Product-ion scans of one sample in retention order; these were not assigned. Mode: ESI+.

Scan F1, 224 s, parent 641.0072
177.110 24
217.034 17
245.081 21
267.982 27
280.126 24
294.187 28
313.979 26
319.202 16
325.114 21
333.086 27
411.058 17
413.127 17
452.011 21
486.146 17
500.289 17
504.000 19
536.568 19
539.294 19
574.046 25
580.187 19
582.025 19
599.036 17
602.008 33
603.059 22
637.340 19
638.702 23
638.803 20
641.010 100

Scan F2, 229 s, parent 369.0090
76.975 53
117.089 49
126.100 47
167.065 58
178.898 72
180.112 60
193.086 53
223.132 91
223.991 58
245.082 63
245.949 60
246.921 65
251.075 51
251.124 47
272.918 63
304.124 49
313.111 51
315.192 51
323.970 74
326.162 65
329.862 74
348.006 60
348.990 67
349.240 53
349.998 58
351.719 49
367.181 100

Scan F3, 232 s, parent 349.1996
83.086 6
121.095 5
125.059 7
166.079 6
169.120 5
199.147 5
207.264 8
209.048 9
222.751 6
225.077 5
247.045 7
257.201 6
264.071 6
267.166 9
271.028 5
271.923 5
275.206 6
277.151 8
278.250 7
289.028 10
300.116 6
303.172 8
311.169 5
333.205 6
347.192 5
349.198 100

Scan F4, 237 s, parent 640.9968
167.067 44
236.167 25
240.854 25
301.086 31
303.085 25
310.857 25
311.964 24
319.159 23
320.653 24
324.113 47
326.033 26
331.080 40
333.273 26
445.182 36
453.980 29
457.171 24
470.975 43
474.959 29
491.140 29
523.988 36
549.424 23
582.024 37
599.967 26
602.030 93
604.857 23
621.999 26
638.360 41
640.992 100

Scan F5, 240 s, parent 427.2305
147.103 8
154.993 6
161.091 9
164.920 10
183.105 9
231.083 7
231.178 8
238.048 7
243.036 6
249.163 11
265.078 9
267.120 7
283.118 8
319.028 8
331.954 7
343.108 6
347.243 6
348.063 13
387.191 6
395.123 8
397.008 9
401.115 6
403.014 9
405.490 6
409.885 11
415.076 7
425.251 6
427.233 100

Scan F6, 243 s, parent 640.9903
89.060 57
109.098 48
133.089 50
143.064 88
144.075 74
171.075 62
189.028 88
209.075 60
221.141 52
249.050 48
340.944 64
388.394 100
390.828 62
430.027 62
451.713 55
462.015 93
477.551 67
501.950 52
536.998 67
576.027 55
602.015 83
613.014 64
613.692 52
617.957 74
618.950 60
622.012 50
637.350 74
639.372 50

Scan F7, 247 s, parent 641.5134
117.015 82
173.040 45
199.137 42
205.048 32
237.110 50
239.013 47
268.096 42
295.104 50
330.984 39
352.026 37
367.213 45
393.975 34
413.831 47
469.012 47
473.134 40
489.261 52
501.769 40
510.042 52
562.028 58
562.958 40
580.908 61
582.009 53
602.007 69
603.026 53
604.307 45
606.130 53
615.324 53
641.510 100

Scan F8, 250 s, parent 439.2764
99.981 7
177.006 6
215.074 5
223.088 7
225.149 5
227.058 11
237.114 4
250.084 4
253.004 7
271.018 8
290.975 6
298.087 6
333.213 6
346.023 8
347.192 6
353.142 6
391.065 5
416.923 6
421.237 6
423.108 8
435.485 4
436.688 6
436.979 5
437.213 4
437.253 5
437.721 5
439.277 100

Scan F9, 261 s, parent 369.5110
131.052 39
147.114 43
157.014 31
169.087 39
183.965 32
189.114 31
195.143 42
229.036 37
245.942 62
247.937 63
253.050 31
269.971 37
278.150 35
285.968 38
287.993 45
297.003 35
305.720 33
306.044 30
325.096 35
328.731 31
332.012 56
332.040 31
332.988 33
339.015 39
349.004 100
351.309 44
355.107 30
360.021 40

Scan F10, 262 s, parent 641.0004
139.067 24
173.126 22
182.974 32
190.114 32
232.184 28
275.075 21
303.988 32
305.171 21
315.199 26
317.166 27
327.998 25
329.961 23
370.988 23
380.096 25
381.187 27
409.483 27
564.053 23
581.969 30
582.023 27
596.054 25
602.022 100
603.687 27
616.492 25
617.400 25
631.147 38
638.382 27
639.284 30
641.007 79

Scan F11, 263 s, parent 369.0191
97.071 71
115.051 43
119.093 53
120.967 47
137.135 57
176.037 47
193.022 43
214.089 80
215.022 41
248.092 65
252.031 59
267.711 65
274.000 47
277.095 43
283.066 47
292.993 43
308.927 71
318.000 49
329.932 43
335.216 45
338.893 43
339.004 47
347.733 49
348.004 59
349.001 65
351.080 61
358.008 82
367.212 100

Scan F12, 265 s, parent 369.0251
120.975 51
167.938 56
191.000 60
220.039 58
234.037 51
234.921 49
247.032 56
247.927 77
248.921 72
265.941 47
291.937 51
293.966 56
297.008 88
309.001 70
312.928 51
328.993 72
330.793 51
333.164 65
334.966 58
340.006 51
348.728 60
348.997 72
349.029 51
357.036 63
358.391 58
360.012 58
367.183 100
367.312 51

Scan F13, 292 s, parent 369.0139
156.010 29
159.115 24
181.200 38
183.055 32
187.941 38
209.005 36
215.178 38
243.046 29
246.915 26
247.930 43
268.987 32
273.153 38
303.142 49
310.070 32
318.356 39
329.122 46
330.953 36
331.947 44
338.008 32
339.205 35
353.955 32
356.422 33
357.204 44
358.011 100
360.006 25

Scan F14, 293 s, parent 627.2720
80.054 10
123.000 8
125.099 8
164.955 9
194.951 9
207.033 10
226.972 7
227.058 8
227.130 10
231.048 12
245.930 13
251.093 9
287.967 10
289.942 18
307.156 7
375.982 8
516.024 8
521.572 9
535.319 9
541.031 9
553.852 9
567.810 7
573.027 8
622.034 19
623.031 23
624.033 100
624.114 8
625.036 32

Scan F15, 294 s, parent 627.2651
89.057 6
154.882 6
231.053 6
265.167 7
283.077 5
290.928 5
291.992 8
352.958 9
362.682 6
371.914 6
371.964 7
375.972 7
394.968 6
396.982 6
415.164 7
452.555 6
453.183 6
459.187 6
470.255 8
477.998 7
542.016 9
561.034 10
623.040 10
623.347 7
624.035 100
625.026 17
625.074 12
627.269 24

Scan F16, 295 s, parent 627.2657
191.975 6
206.985 6
208.976 7
227.927 7
245.938 13
246.922 6
249.068 7
256.919 6
265.949 6
275.922 6
292.950 8
297.225 6
308.078 6
310.009 7
352.966 7
363.992 6
381.122 6
417.215 6
449.996 6
475.179 6
477.936 6
477.998 7
560.019 6
623.035 12
624.035 100
624.391 6
625.028 13
627.264 10

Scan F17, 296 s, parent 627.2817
103.077 7
143.108 6
157.106 6
185.947 6
243.942 6
246.919 13
251.186 6
253.928 6
261.956 7
269.942 6
283.177 7
287.969 6
292.927 7
352.952 10
373.973 6
477.938 6
500.787 7
517.712 8
518.263 9
542.026 7
543.602 6
563.899 6
577.979 7
580.463 7
623.695 9
624.034 100
624.459 11
625.036 22

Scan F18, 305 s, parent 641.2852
165.102 25
177.112 24
199.073 22
210.049 17
227.136 52
251.817 24
263.079 48
297.154 17
311.124 23
313.108 20
333.185 20
351.213 22
375.161 22
447.859 17
453.181 53
532.328 21
550.983 18
559.934 21
562.011 29
570.965 21
572.072 17
574.576 21
598.168 19
602.012 19
611.359 18
620.389 17
639.306 41
641.291 100

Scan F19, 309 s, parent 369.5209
120.979 32
204.959 32
209.151 32
255.960 35
269.019 38
273.229 46
274.941 46
283.866 42
289.979 32
320.010 43
326.907 37
328.994 33
329.222 37
334.214 33
338.005 32
338.741 32
338.993 38
340.003 33
341.332 33
341.769 38
345.032 33
348.005 39
349.000 100
358.018 52
359.999 32
362.017 43
367.213 56

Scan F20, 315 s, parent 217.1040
105.033 5
125.997 7
147.994 5
170.015 5
171.012 6
174.992 8
181.011 5
190.015 6
192.958 6
193.004 6
194.106 8
200.123 8
201.155 5
203.987 9
211.006 5
213.978 11
217.106 100

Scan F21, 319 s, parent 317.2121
80.055 6
93.068 7
109.098 7
125.093 11
137.060 10
145.113 12
149.100 9
151.058 9
169.115 9
192.088 7
197.119 10
199.099 6
209.118 8
215.106 7
215.143 10
225.062 20
226.034 8
238.061 9
250.131 7
253.196 12
257.125 12
265.023 9
282.039 9
294.890 7
294.943 9
304.024 7
315.180 7
317.216 100

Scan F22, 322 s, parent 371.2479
106.080 33
118.000 34
122.987 49
124.983 49
125.094 72
181.214 41
197.046 38
197.830 34
227.133 33
227.997 41
269.906 33
269.936 38
284.247 38
310.232 59
317.994 54
327.999 46
328.998 34
334.952 34
338.760 44
340.006 39
340.039 38
343.802 41
349.006 79
358.004 100
358.717 46
369.314 64

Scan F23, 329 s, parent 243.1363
116.005 10
124.120 5
159.101 9
167.105 6
174.029 6
182.945 5
183.018 6
238.942 8
243.136 100

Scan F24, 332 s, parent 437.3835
150.906 6
157.101 10
183.031 9
191.965 8
195.035 8
233.072 8
235.054 9
235.100 7
238.919 7
240.273 7
248.981 7
256.146 7
259.164 8
277.007 7
310.193 8
327.355 8
348.997 9
365.143 8
367.182 9
389.011 8
403.668 7
408.169 8
426.768 14
432.073 9
435.287 8
435.320 38
435.371 24
437.388 100

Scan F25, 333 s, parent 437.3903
109.066 6
123.039 8
139.090 4
155.093 9
157.097 14
179.093 6
240.266 7
243.171 5
249.056 5
251.171 5
289.938 5
303.208 5
324.049 7
333.204 5
336.958 7
361.152 4
365.150 8
373.179 5
376.967 5
399.782 4
418.871 5
422.971 6
424.034 5
428.826 7
434.167 8
435.323 55
435.362 19
437.386 100

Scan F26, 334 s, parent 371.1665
83.087 12
117.999 12
137.032 13
138.049 10
144.005 14
191.178 10
191.946 12
200.096 16
226.908 12
247.014 11
269.940 12
272.938 14
297.988 25
298.951 13
319.678 12
331.946 14
338.993 25
343.184 11
348.005 12
349.002 100
350.006 22
351.306 12
355.949 16
369.019 11
371.162 34

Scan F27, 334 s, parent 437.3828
139.006 5
140.984 8
157.096 35
177.115 7
199.028 8
201.013 15
212.065 9
219.092 12
228.867 8
254.936 11
262.933 8
267.938 10
294.922 6
311.680 6
339.182 9
345.123 6
351.291 10
354.212 8
364.058 8
374.025 9
379.026 7
412.186 6
417.257 9
420.792 7
422.353 9
435.294 23
435.320 35
437.386 100

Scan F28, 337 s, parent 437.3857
107.084 6
134.922 5
136.920 5
155.084 7
157.096 16
158.099 7
201.171 10
231.141 6
247.924 9
249.074 9
249.107 6
257.219 6
261.088 9
270.960 7
279.120 7
285.222 5
290.973 12
295.068 7
299.052 6
324.285 6
325.315 7
334.129 7
336.934 6
356.290 7
367.284 8
395.085 6
435.319 11
437.384 100

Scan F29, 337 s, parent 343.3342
87.093 11
88.074 11
105.103 12
121.102 8
125.094 8
180.149 9
189.124 5
225.077 6
240.946 6
248.049 6
252.139 8
263.103 6
270.209 9
280.154 7
282.091 6
282.280 100
283.286 19
284.809 6
285.134 8
297.290 6
323.265 7
324.265 5
326.297 10
327.275 7
327.306 14
341.202 18
341.250 5
343.336 82

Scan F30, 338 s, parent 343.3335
119.027 9
150.105 4
154.144 5
164.078 4
193.103 4
207.013 6
212.929 4
215.012 6
247.159 4
267.904 5
279.054 5
282.277 100
283.288 4
284.282 3
297.897 4
308.153 6
312.128 5
315.074 6
323.207 7
323.259 5
326.314 11
327.084 5
334.968 5
341.212 9
341.261 5
343.335 72

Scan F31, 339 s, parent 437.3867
99.985 5
124.993 5
142.022 6
156.083 6
157.095 13
183.128 6
223.111 6
293.166 6
307.072 8
309.222 5
325.331 6
329.355 8
359.004 5
369.162 7
371.158 5
382.090 6
387.019 5
393.013 8
393.761 6
400.261 5
413.171 7
419.167 6
419.438 6
421.115 5
435.163 6
435.322 13
435.358 12
437.385 100

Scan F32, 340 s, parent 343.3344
99.043 7
109.100 5
141.103 4
190.907 5
195.012 3
204.955 4
233.084 5
240.131 3
246.941 4
281.181 4
282.187 4
282.215 5
282.283 65
283.289 11
283.850 4
299.200 3
307.268 5
315.302 5
319.091 5
323.200 4
324.321 4
325.129 3
326.304 18
327.202 6
337.033 5
338.857 4
341.305 6
343.335 100

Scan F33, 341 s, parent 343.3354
166.966 5
202.035 5
209.091 7
223.132 6
235.168 5
239.093 6
242.823 4
263.981 8
271.064 5
282.278 100
283.282 12
296.911 4
310.098 7
323.115 6
326.176 5
326.297 13
341.220 6
341.288 4

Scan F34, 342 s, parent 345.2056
88.076 9
124.971 10
174.899 5
205.121 9
235.165 5
255.235 8
256.179 6
266.883 8
278.015 4
279.951 5
282.279 100
283.288 15
284.282 7
290.088 5
298.092 6
301.140 5
321.079 10
326.307 22
343.327 35
345.206 6

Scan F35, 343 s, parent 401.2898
130.084 7
133.969 5
207.927 6
214.050 6
232.988 5
241.943 6
246.105 6
282.094 8
282.281 19
302.206 8
309.012 5
327.148 4
327.985 6
339.190 6
339.236 5
339.288 5
341.020 6
346.985 5
358.709 6
367.007 6
369.147 6
371.978 8
379.004 6
381.002 9
389.184 5
391.153 7
399.310 11
401.288 100

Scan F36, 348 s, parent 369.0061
83.083 49
90.089 76
133.972 64
138.968 64
171.015 84
185.027 53
187.026 51
242.227 56
243.934 49
251.124 91
303.163 67
304.270 56
306.934 67
308.004 71
325.078 51
326.881 64
329.028 60
330.929 58
333.947 71
338.729 62
338.994 62
345.182 100
345.212 73
348.005 53
348.767 71
358.028 96
367.166 60
367.356 60

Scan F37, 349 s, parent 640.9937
188.943 55
199.104 55
225.144 43
245.053 50
255.149 45
284.928 59
309.135 60
335.068 50
335.963 43
338.270 41
401.170 43
405.338 45
436.327 43
457.130 43
468.148 43
499.053 55
527.232 47
551.297 47
558.068 69
576.005 52
602.022 100
610.578 50
613.739 50
623.615 55
637.262 71
637.591 43
638.401 50
639.394 74

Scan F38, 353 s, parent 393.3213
135.079 66
137.131 76
144.956 50
147.116 47
150.101 95
165.004 53
167.938 74
186.923 55
209.105 100
239.937 63
240.981 55
251.065 50
275.990 82
290.941 61
306.221 63
307.984 50
309.217 53
310.263 58
330.851 74
346.973 53
349.306 58
350.174 68
350.299 84
360.671 50
361.172 82
364.991 50
371.100 87
391.238 87

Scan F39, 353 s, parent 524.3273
131.044 8
161.067 7
170.105 8
184.989 8
185.091 8
195.122 7
203.059 8
221.141 8
231.130 7
280.985 7
282.282 7
283.180 6
287.020 7
300.151 6
307.262 26
342.675 9
420.972 8
437.182 6
453.710 9
470.855 8
493.159 7
493.524 9
502.151 8
521.262 7
521.299 8
521.344 12
522.338 9
524.324 100

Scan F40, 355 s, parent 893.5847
118.094 5
221.143 5
227.111 7
233.044 5
283.996 5
313.120 5
316.103 6
323.152 5
323.329 6
332.045 5
339.221 5
358.955 5
369.135 5
371.164 6
379.165 6
401.159 5
442.083 5
461.033 5
486.214 9
525.325 6
532.502 5
545.153 6
562.471 6
568.341 6
595.353 6
600.979 5
843.063 5
893.575 100

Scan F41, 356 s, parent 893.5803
132.991 4
252.133 5
269.035 6
271.053 4
286.902 5
307.177 4
357.102 4
367.671 8
379.001 5
426.168 4
467.221 7
477.206 5
503.086 4
520.182 5
554.770 6
584.365 4
588.574 5
683.130 5
705.253 4
747.009 6
751.437 5
781.332 5
815.008 5
831.727 5
850.093 6
850.472 4
874.034 7
893.579 100

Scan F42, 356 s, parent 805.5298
209.022 3
217.038 4
227.129 5
283.151 3
309.257 4
338.235 4
349.068 4
388.949 3
395.000 4
418.203 4
431.147 6
451.200 4
479.087 5
495.215 3
507.284 6
622.016 4
622.368 8
679.891 3
691.437 4
709.506 4
734.341 3
742.346 4
745.330 3
747.338 4
747.465 3
769.352 4
802.475 4
805.529 100

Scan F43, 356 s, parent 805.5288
148.991 7
190.104 7
191.107 6
210.198 6
220.117 5
312.972 6
343.225 5
348.968 5
369.191 7
394.939 7
415.193 6
421.220 5
422.016 6
444.434 11
473.232 5
524.320 5
660.395 6
663.169 5
669.306 7
674.390 7
691.422 11
693.355 6
699.407 6
744.325 6
774.713 7
783.376 6
803.420 12
805.528 100

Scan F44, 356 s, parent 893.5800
158.988 11
187.106 9
241.045 8
263.044 10
342.963 12
426.150 8
496.721 11
547.693 8
610.080 10
615.318 9
615.829 14
622.038 10
622.097 12
643.990 7
712.532 8
737.350 9
745.448 9
779.480 17
811.620 8
838.444 10
842.367 10
846.863 8
848.065 8
857.149 7
859.293 10
869.622 11
890.663 8
893.572 100

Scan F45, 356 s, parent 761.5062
89.052 8
115.074 9
116.981 5
308.263 6
314.963 7
325.326 7
339.049 6
355.232 6
395.023 6
421.013 7
457.167 6
477.214 6
488.077 6
533.637 8
548.652 11
563.304 6
580.492 6
581.134 6
584.212 6
615.027 6
648.860 8
713.885 10
721.394 6
729.858 7
749.889 7
759.398 6
759.472 6
761.504 100

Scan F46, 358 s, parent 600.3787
89.060 14
109.099 10
119.047 6
177.114 8
232.125 11
302.043 11
368.230 10
375.005 7
378.035 7
385.175 8
391.919 15
421.177 7
438.999 6
463.239 8
505.106 6
506.307 8
518.341 7
525.115 6
526.681 9
542.979 7
554.975 7
556.001 12
558.016 7
575.333 7
582.775 10
596.909 11
598.392 8
600.377 100

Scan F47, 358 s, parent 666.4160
129.069 9
133.088 15
194.908 7
211.147 8
221.183 7
226.974 8
232.909 7
243.158 9
267.142 7
298.162 10
301.267 7
326.308 8
402.164 7
424.099 11
450.278 9
477.292 8
493.145 8
545.678 10
617.032 8
619.271 8
633.103 9
637.060 7
649.234 10
655.437 10
663.427 8
663.462 14
663.951 8
666.416 100

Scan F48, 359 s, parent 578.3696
102.067 7
144.086 5
163.006 4
168.984 5
169.211 5
177.115 6
188.107 6
210.118 4
210.892 5
265.163 10
296.976 4
304.182 5
347.036 4
401.189 5
427.711 6
443.194 4
494.158 5
494.326 6
499.148 5
538.129 4
541.266 5
543.074 6
553.131 5
555.030 5
564.328 5
575.885 5
576.354 6
578.364 100

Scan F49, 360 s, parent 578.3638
89.056 9
95.087 4
117.100 4
133.080 7
144.079 7
167.165 5
177.114 5
190.123 5
309.043 5
371.243 5
450.269 4
494.302 5
494.812 6
495.311 4
526.154 4
542.578 4
560.031 4
563.990 6
566.832 5
567.870 7
575.351 8
575.395 6
575.856 12
575.896 8
576.320 7
576.388 6
576.836 5
578.362 100

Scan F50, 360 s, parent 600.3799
111.073 6
131.085 6
133.086 8
151.119 6
165.090 7
190.120 7
199.125 10
221.142 13
258.144 6
265.167 5
266.167 5
277.096 7
279.157 5
284.188 5
287.181 6
337.217 10
349.197 6
397.255 6
419.198 7
480.947 9
510.985 7
521.639 5
534.563 11
540.170 5
555.217 6
558.789 10
597.368 8
600.377 100

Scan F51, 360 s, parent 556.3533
89.054 7
155.099 11
157.084 7
159.118 10
177.113 7
199.130 7
205.040 10
243.155 21
245.032 7
266.874 6
295.229 7
351.077 6
385.181 6
424.217 13
451.194 6
472.787 9
502.152 6
515.231 11
535.818 7
538.957 9
545.863 12
552.290 8
553.336 9
553.666 7
553.852 8
553.889 7
554.674 14
556.352 100
